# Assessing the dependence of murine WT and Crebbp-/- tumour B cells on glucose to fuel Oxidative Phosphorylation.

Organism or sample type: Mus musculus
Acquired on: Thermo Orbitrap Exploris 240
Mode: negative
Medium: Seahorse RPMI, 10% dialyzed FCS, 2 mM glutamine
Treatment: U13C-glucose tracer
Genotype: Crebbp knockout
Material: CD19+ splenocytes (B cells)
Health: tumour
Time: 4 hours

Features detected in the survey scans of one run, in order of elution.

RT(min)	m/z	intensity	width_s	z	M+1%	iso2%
6.72	98.025	4.6e5	416	-	-	-
6.72	168.836	3.5e5	12	-	-	-
6.72	171.832	1.3e5	11	-	-	-
6.72	173.829	6.7e4	8	-	-	-
6.72	670.229	5.8e4	8	-	-	-
6.72	281.972	3.9e4	4	-	-	-
6.73	172.830	2.8e5	13	-	-	-
6.73	174.827	6.5e4	13	-	-	-
6.75	224.013	3.2e5	8	-	-	-
6.75	435.101	6.0e4	8	-	-	-
6.75	176.826	4.5e4	14	-	-	-
6.76	264.005	4.9e4	8	-	-	-
6.76	166.066	3.8e4	7	-	-	-
6.78	245.043	4.5e5	9	-	-	-
6.78	111.009	1.3e5	46	-	-	-
6.78	224.062	1.2e5	8	-	-	-
6.78	165.058	9.2e4	5	-	-	-
6.78	245.050	8.8e4	7	-	-	-
6.78	166.049	5.1e4	13	-	-	-
6.78	247.047	4.3e4	6	-	-	-
6.79	217.048	3.9e5	10	-	-	-
6.79	222.065	3.0e5	9	-	-	-
6.79	219.046	1.4e5	10	-	-	-
6.79	220.059	7.8e4	7	-	-	-
6.79	251.063	5.7e4	10	-	-	-
6.79	456.139	4.8e4	6	-	-	-
6.81	291.066	3.1e5	14	-	-	-
6.81	106.041	1.8e5	6	-	-	-
6.81	255.822	8.0e4	6	-	-	-
6.81	179.056	6.4e4	31	-	-	-
6.81	213.088	4.1e4	15	-	-	-
6.81	269.016	4.0e4	31	-	-	-
6.81	387.105	3.7e4	8	-	-	-
6.83	383.177	6.6e5	7	-	-	-
6.83	398.180	3.7e5	9	1	9	-
6.83	186.089	3.2e5	10	-	-	-
6.83	369.043	2.4e5	14	1	11	-
6.83	382.180	1.6e5	7	-	-	-
6.83	377.156	1.2e5	8	-	-	-
6.83	382.173	8.0e4	7	-	-	-
